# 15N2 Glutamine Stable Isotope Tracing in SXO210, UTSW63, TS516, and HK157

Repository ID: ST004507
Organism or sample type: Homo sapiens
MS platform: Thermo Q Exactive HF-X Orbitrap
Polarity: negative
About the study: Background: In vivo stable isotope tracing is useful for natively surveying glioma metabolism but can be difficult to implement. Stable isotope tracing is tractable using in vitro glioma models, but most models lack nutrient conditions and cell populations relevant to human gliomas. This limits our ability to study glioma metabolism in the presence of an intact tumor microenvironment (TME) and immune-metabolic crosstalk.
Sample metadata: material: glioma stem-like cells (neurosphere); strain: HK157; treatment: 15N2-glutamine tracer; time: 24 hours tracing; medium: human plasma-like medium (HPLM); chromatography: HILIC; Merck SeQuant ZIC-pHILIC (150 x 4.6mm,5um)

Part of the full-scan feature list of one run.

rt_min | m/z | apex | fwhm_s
1.76 | 141.923 | 5.1e4 | 31
1.76 | 349.023 | 4.9e4 | 8
1.76 | 254.906 | 4.8e4 | 11
1.78 | 238.858 | 6.5e5 | 6
1.78 | 102.950 | 4.6e5 | 7
1.78 | 165.979 | 4.5e5 | 8
1.78 | 82.954 | 4.2e5 | 7
1.78 | 235.971 | 3.9e5 | 8
1.78 | 224.862 | 2.9e5 | 9
1.78 | 367.052 | 2.2e5 | 173
1.78 | 224.859 | 1.6e5 | 14
1.78 | 224.881 | 1.6e5 | 5
1.78 | 93.009 | 1.6e5 | 13
1.78 | 80.965 | 1.6e5 | 7
1.78 | 121.999 | 1.5e5 | 60
1.78 | 109.942 | 1.3e5 | 21
1.78 | 480.309 | 8.4e4 | 23
1.78 | 237.968 | 7.5e4 | 6
1.78 | 212.079 | 7.4e4 | 38
1.78 | 139.975 | 6.6e4 | 58
1.78 | 185.923 | 6.3e4 | 7
1.78 | 105.017 | 6.2e4 | 46
1.78 | 321.220 | 5.8e4 | 33
1.78 | 77.014 | 5.7e4 | 43
1.78 | 71.014 | 5.5e4 | 45
1.78 | 462.299 | 5.0e4 | 32
1.80 | 197.010 | 4.7e5 | 56
1.80 | 100.940 | 2.8e5 | 8
1.80 | 167.020 | 1.8e5 | 54
1.80 | 84.951 | 1.7e5 | 8
1.80 | 224.034 | 1.3e5 | 74
1.80 | 206.012 | 9.6e4 | 8
1.80 | 300.891 | 9.0e4 | 11
1.80 | 78.967 | 8.2e4 | 14
1.80 | 212.078 | 8.0e4 | 116
1.80 | 248.085 | 7.7e4 | 9
1.80 | 186.077 | 7.6e4 | 43
1.80 | 262.095 | 7.6e4 | 14
1.80 | 185.057 | 6.3e4 | 55
1.80 | 124.991 | 6.0e4 | 36
1.80 | 116.961 | 6.0e4 | 21
1.80 | 164.049 | 5.9e4 | 36
1.80 | 77.593 | 5.3e4 | 7
1.80 | 223.099 | 5.3e4 | 81
1.80 | 167.975 | 5.2e4 | 8
1.80 | 117.928 | 5.0e4 | 21
1.82 | 169.098 | 1.3e5 | 144
1.82 | 126.009 | 1.1e5 | 23
1.82 | 157.999 | 1.0e5 | 42
1.82 | 135.986 | 9.8e4 | 48
1.82 | 225.007 | 6.5e4 | 20
1.82 | 73.018 | 6.5e4 | 55
1.82 | 185.154 | 5.8e4 | 23
1.84 | 112.985 | 5.7e5 | 7
1.84 | 118.004 | 4.3e5 | 173
1.84 | 270.101 | 3.5e5 | 315
1.84 | 148.999 | 2.7e5 | 166
1.84 | 255.088 | 2.6e5 | 23
1.84 | 215.959 | 1.1e5 | 6
1.84 | 208.000 | 1.0e5 | 20
1.84 | 174.509 | 8.8e4 | 31
1.84 | 196.026 | 8.4e4 | 50
1.84 | 142.051 | 8.0e4 | 6
1.84 | 137.996 | 6.8e4 | 61
1.84 | 184.963 | 6.2e4 | 58
1.84 | 239.059 | 6.2e4 | 23
1.84 | 786.529 | 5.6e4 | 9
1.84 | 112.051 | 4.5e4 | 10
1.84 | 77.638 | 4.4e4 | 17
1.85 | 497.167 | 1.3e5 | 22
1.85 | 151.061 | 1.1e5 | 15
1.85 | 351.038 | 1.1e5 | 165
1.85 | 159.066 | 5.3e4 | 17
1.85 | 157.006 | 5.0e4 | 33
1.87 | 185.027 | 4.8e5 | 8
1.87 | 182.521 | 1.1e5 | 37
1.87 | 188.010 | 6.7e4 | 9
1.87 | 115.920 | 6.5e4 | 7
1.87 | 183.013 | 5.2e4 | 23
1.87 | 173.515 | 5.2e4 | 17
1.87 | 142.004 | 5.0e4 | 17
1.87 | 186.933 | 4.2e4 | 12
1.87 | 74.025 | 3.9e4 | 44
1.87 | 269.042 | 3.9e4 | 6
1.87 | 286.129 | 3.7e4 | 12
1.87 | 305.033 | 3.3e4 | 29
1.89 | 145.999 | 1.8e5 | 173
1.89 | 197.049 | 1.5e5 | 5
1.89 | 184.026 | 1.0e5 | 15
1.89 | 198.014 | 5.9e4 | 9
1.89 | 887.565 | 5.8e4 | 21
1.89 | 174.962 | 3.5e4 | 12
1.91 | 145.087 | 1.9e5 | 6
1.91 | 168.993 | 1.2e5 | 15
1.91 | 85.999 | 6.4e4 | 79
1.91 | 102.056 | 5.4e4 | 17
1.91 | 342.228 | 4.6e4 | 13
1.91 | 193.015 | 3.7e4 | 33
1.93 | 264.158 | 6.3e5 | 7
1.93 | 96.977 | 3.2e5 | 8
1.93 | 285.126 | 2.8e5 | 15
1.93 | 307.112 | 1.3e5 | 10
1.93 | 167.994 | 1.3e5 | 66
1.93 | 300.134 | 1.2e5 | 8
1.93 | 324.179 | 7.0e4 | 5
1.93 | 116.960 | 5.0e4 | 38
1.93 | 279.233 | 4.3e4 | 8
1.93 | 187.026 | 4.2e4 | 56
1.95 | 249.077 | 2.8e5 | 17
1.95 | 137.018 | 2.8e5 | 191
1.95 | 280.132 | 2.4e5 | 8
1.95 | 168.031 | 2.3e5 | 175
1.95 | 225.149 | 2.0e5 | 8
1.95 | 272.032 | 1.1e5 | 15
1.95 | 166.016 | 9.7e4 | 34
1.95 | 185.014 | 7.5e4 | 14
1.95 | 225.006 | 5.5e4 | 15
1.95 | 173.118 | 4.8e4 | 12
1.95 | 224.165 | 4.8e4 | 5
1.95 | 117.055 | 3.6e4 | 34
1.97 | 160.010 | 3.0e5 | 164
1.97 | 234.064 | 1.1e5 | 9
1.97 | 204.005 | 9.7e4 | 61
1.97 | 278.152 | 7.1e4 | 7
1.97 | 258.171 | 7.0e4 | 6
1.97 | 99.009 | 6.0e4 | 9
1.97 | 210.064 | 5.7e4 | 8
1.97 | 165.041 | 5.5e4 | 16
1.97 | 158.126 | 4.8e4 | 93
1.97 | 367.046 | 4.1e4 | 57
1.97 | 168.999 | 3.6e4 | 47
1.97 | 310.902 | 3.3e4 | 12
1.99 | 186.997 | 2.8e5 | 174
1.99 | 173.957 | 2.3e5 | 41
1.99 | 125.996 | 2.2e5 | 6
1.99 | 102.019 | 1.4e5 | 6
1.99 | 136.991 | 1.1e5 | 54
1.99 | 188.951 | 1.0e5 | 6
1.99 | 242.182 | 9.1e4 | 8
1.99 | 237.124 | 8.3e4 | 9
1.99 | 185.998 | 7.1e4 | 15
1.99 | 247.072 | 6.1e4 | 15
1.99 | 535.123 | 5.0e4 | 12
1.99 | 96.960 | 3.8e4 | 17
2.01 | 241.072 | 4.9e5 | 13
2.01 | 137.024 | 4.4e5 | 6
2.01 | 156.998 | 1.3e5 | 43
2.01 | 163.015 | 1.2e5 | 6
2.01 | 299.026 | 1.2e5 | 5
2.01 | 93.034 | 6.7e4 | 6
2.01 | 231.123 | 6.6e4 | 6
2.01 | 155.036 | 6.3e4 | 17
2.01 | 299.197 | 5.6e4 | 6
2.01 | 165.007 | 4.8e4 | 16
2.01 | 155.037 | 4.8e4 | 20
2.01 | 154.087 | 4.7e4 | 13
2.01 | 179.024 | 3.1e4 | 15
2.03 | 217.026 | 3.7e5 | 17
2.03 | 190.016 | 2.3e5 | 16
2.03 | 100.004 | 2.2e5 | 153
2.03 | 391.285 | 1.3e5 | 20
2.03 | 181.063 | 8.6e4 | 5
2.03 | 524.299 | 5.4e4 | 17
2.03 | 183.102 | 5.1e4 | 16
2.03 | 91.040 | 4.9e4 | 18
2.03 | 186.041 | 4.8e4 | 17
2.03 | 451.362 | 3.3e4 | 10
2.03 | 141.013 | 3.3e4 | 7
2.05 | 163.076 | 2.0e5 | 6
2.05 | 157.087 | 1.6e5 | 13
2.05 | 176.010 | 7.2e4 | 29
2.05 | 185.057 | 6.0e4 | 108
2.05 | 223.031 | 5.9e4 | 29
2.05 | 250.039 | 4.2e4 | 7
2.05 | 109.040 | 4.1e4 | 30
2.05 | 498.170 | 3.2e4 | 15
2.07 | 240.101 | 6.7e4 | 7
2.07 | 174.964 | 4.8e4 | 15
2.07 | 110.024 | 4.7e4 | 19
2.07 | 225.007 | 4.5e4 | 13
2.07 | 229.041 | 3.4e4 | 10
2.07 | 303.027 | 3.3e4 | 13
2.09 | 162.982 | 3.3e4 | 9
2.11 | 224.021 | 5.0e5 | 271
2.11 | 72.009 | 1.9e5 | 65
2.11 | 422.327 | 5.6e4 | 36
2.12 | 121.040 | 7.4e4 | 6
2.12 | 199.951 | 6.9e4 | 12
2.12 | 100.985 | 6.5e4 | 22
2.12 | 181.009 | 4.8e4 | 29
2.12 | 94.005 | 3.2e4 | 15
2.14 | 384.985 | 8.0e4 | 20
2.14 | 229.112 | 5.7e4 | 71
2.14 | 136.993 | 4.9e4 | 19
2.14 | 296.006 | 4.1e4 | 34
2.14 | 113.061 | 4.1e4 | 23
2.14 | 131.035 | 3.8e4 | 23
2.14 | 150.002 | 3.7e4 | 42
2.16 | 384.959 | 1.7e5 | 31
2.16 | 220.887 | 1.3e5 | 13
